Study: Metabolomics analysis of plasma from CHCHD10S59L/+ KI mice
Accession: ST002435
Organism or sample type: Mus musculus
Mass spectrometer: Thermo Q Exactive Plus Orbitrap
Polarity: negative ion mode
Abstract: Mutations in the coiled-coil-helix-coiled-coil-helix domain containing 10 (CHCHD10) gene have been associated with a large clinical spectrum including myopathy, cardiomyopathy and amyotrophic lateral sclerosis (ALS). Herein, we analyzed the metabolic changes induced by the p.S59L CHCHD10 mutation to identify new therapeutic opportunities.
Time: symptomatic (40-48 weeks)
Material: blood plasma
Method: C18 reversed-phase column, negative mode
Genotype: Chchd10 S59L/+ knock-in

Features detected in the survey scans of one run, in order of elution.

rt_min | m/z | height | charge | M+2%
14.25 | 114.989 | 2.0e5 | - | -
14.25 | 104.953 | 1.8e5 | - | -
14.25 | 469.402 | 2.6e5 | 1 | -
14.26 | 572.293 | 1.7e5 | - | -
14.26 | 354.302 | 3.4e5 | 1 | -
14.26 | 306.919 | 2.0e5 | - | -
14.26 | 580.363 | 2.5e5 | 1 | -
14.27 | 131.943 | 1.1e6 | - | -
14.27 | 114.933 | 7.0e5 | - | -
14.27 | 145.923 | 3.1e5 | - | -
14.27 | 372.902 | 2.2e5 | - | -
14.28 | 100.925 | 4.6e5 | - | -
14.28 | 102.956 | 4.4e5 | - | -
14.29 | 396.891 | 2.3e5 | - | -
14.30 | 501.321 | 2.3e5 | 1 | -
14.30 | 433.333 | 1.0e6 | 1 | -
14.30 | 508.877 | 2.0e5 | - | -
14.31 | 491.323 | 2.1e5 | 1 | -
14.32 | 327.254 | 2.4e5 | 1 | -
14.33 | 576.864 | 1.8e5 | - | -
14.33 | 449.151 | 3.3e5 | 1 | -
14.33 | 698.426 | 2.9e5 | - | -
14.34 | 636.388 | 5.5e5 | 1 | -
14.34 | 352.286 | 2.5e5 | 1 | -
14.34 | 509.396 | 2.8e5 | 1 | -
14.36 | 114.933 | 7.2e5 | - | -
14.36 | 173.925 | 4.6e5 | - | -
14.36 | 552.368 | 4.9e5 | - | -
14.36 | 847.547 | 3.1e5 | - | -
14.36 | 499.413 | 2.1e5 | 1 | -
14.37 | 341.306 | 2.6e5 | - | -
14.37 | 429.302 | 2.0e5 | 1 | -
14.39 | 329.249 | 7.0e5 | 1 | -
14.39 | 256.156 | 3.2e5 | 1 | -
14.39 | 421.296 | 2.3e5 | - | -
14.39 | 299.223 | 1.9e5 | - | -
14.39 | 159.946 | 1.8e5 | - | -
14.40 | 368.317 | 4.0e5 | 1 | -
14.40 | 113.023 | 2.0e5 | - | -
14.41 | 722.462 | 2.5e5 | - | -
14.41 | 360.194 | 2.3e5 | - | -
14.42 | 558.334 | 5.6e5 | 1 | -
14.42 | 640.293 | 3.9e5 | 1 | 13
14.42 | 463.266 | 1.8e5 | 1 | -
14.42 | 508.341 | 9.0e5 | 1 | -
14.42 | 772.326 | 9.0e5 | 1 | -
14.42 | 395.278 | 8.1e5 | 1 | -
14.42 | 698.321 | 5.0e5 | 1 | -
14.42 | 840.313 | 4.0e5 | 1 | -
14.42 | 766.309 | 3.8e5 | 1 | -
14.42 | 622.373 | 2.7e5 | - | -
14.42 | 410.214 | 2.0e5 | - | -
14.43 | 654.309 | 5.2e5 | - | -
14.43 | 834.296 | 2.5e5 | 1 | -
14.43 | 224.129 | 2.9e5 | - | -
14.43 | 626.322 | 1.8e5 | - | -
14.44 | 377.273 | 5.3e5 | - | -
14.44 | 401.310 | 2.2e5 | - | -
14.44 | 655.312 | 2.1e5 | 1 | -
14.44 | 560.330 | 2.0e5 | - | -
14.44 | 722.297 | 1.7e5 | - | -
14.45 | 442.167 | 4.6e5 | 1 | -
14.46 | 396.218 | 4.9e5 | 1 | -
14.46 | 850.547 | 3.5e5 | - | -
14.46 | 437.201 | 2.0e5 | 1 | -
14.46 | 403.164 | 4.3e5 | 1 | 38
14.46 | 663.414 | 2.7e5 | 1 | -
14.46 | 115.933 | 2.1e5 | - | -
14.47 | 459.196 | 1.2e6 | - | -
14.47 | 533.456 | 3.8e5 | 1 | -
14.47 | 601.444 | 3.3e5 | 1 | -
14.47 | 595.426 | 2.7e5 | 1 | -
14.47 | 594.397 | 2.2e5 | 1 | -
14.47 | 731.402 | 2.0e5 | 1 | -
14.47 | 453.179 | 8.6e5 | 1 | -
14.47 | 527.183 | 7.4e5 | 1 | -
14.47 | 589.154 | 5.0e5 | 1 | -
14.47 | 663.158 | 3.4e5 | - | -
14.47 | 353.164 | 3.1e5 | - | -
14.47 | 610.392 | 2.9e5 | 1 | -
14.47 | 669.431 | 2.7e5 | 1 | -
14.47 | 799.389 | 2.0e5 | - | -
14.47 | 521.166 | 5.8e5 | 1 | -
14.47 | 369.214 | 1.8e5 | - | -
14.48 | 595.171 | 4.6e5 | 1 | -
14.48 | 460.199 | 2.7e5 | - | -
14.48 | 301.239 | 1.8e5 | - | -
14.48 | 114.933 | 6.2e5 | - | -
14.48 | 305.249 | 4.2e5 | - | -
14.48 | 657.142 | 2.4e5 | - | -
14.48 | 400.156 | 2.3e5 | 1 | -
14.48 | 341.270 | 2.2e5 | - | -
14.48 | 114.989 | 1.9e5 | - | -
14.49 | 117.918 | 1.1e6 | - | -
14.49 | 281.143 | 2.4e5 | - | -
14.49 | 399.254 | 2.4e5 | 1 | -
14.50 | 447.333 | 5.3e5 | 1 | -
14.50 | 694.431 | 1.8e5 | 1 | 19
14.51 | 739.444 | 3.4e5 | 1 | -
14.51 | 384.161 | 3.8e5 | - | -
